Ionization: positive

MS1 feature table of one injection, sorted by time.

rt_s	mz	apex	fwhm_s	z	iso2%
1046	686.653	3.8e1	7	-	-
1046	661.627	2.8e1	6	-	-
1046	466.430	1.7e1	3	-	-
1047	664.660	5.6e1	15	-	-
1047	548.511	5.0e1	22	-	-
1047	588.543	4.6e1	7	-	-
1047	572.505	4.2e1	3	-	-
1047	705.536	3.1e1	4	-	-
1047	559.477	2.8e1	5	-	-
1047	617.583	2.6e1	5	-	-
1047	545.480	2.5e1	5	-	-
1047	719.518	2.0e1	4	-	-
1047	650.654	5.4e1	3	-	-
1047	591.555	4.3e1	21	-	-
1047	526.526	4.0e1	3	-	-
1047	661.644	2.8e1	6	-	-
1047	702.668	2.6e1	4	-	-
1047	684.644	2.5e1	4	-	-
1047	681.688	1.8e1	5	-	-
1048	638.647	5.0e1	7	-	-
1048	666.691	4.9e1	6	-	-
1048	644.596	4.7e1	12	-	-
1048	692.680	3.9e1	7	-	-
1048	631.596	3.2e1	5	-	-
1048	399.309	2.9e1	8	-	-
1048	546.487	2.9e1	6	-	-
1048	103.955	2.1e1	4	-	-
1048	701.565	1.6e1	5	-	-
1048	676.666	4.7e1	5	1	-
1048	577.548	4.7e1	6	-	-
1048	535.495	3.4e1	14	-	-
1048	573.495	2.9e1	4	-	-
1048	273.159	2.4e1	3	-	-
1048	675.508	1.7e1	4	-	-
1049	565.537	4.5e1	10	-	-
1049	217.102	3.6e1	9	-	-
1049	704.681	3.3e1	7	-	-
1049	684.204	3.0e1	9	-	-
1049	583.585	2.7e1	3	-	-
1049	795.556	2.0e1	5	-	-
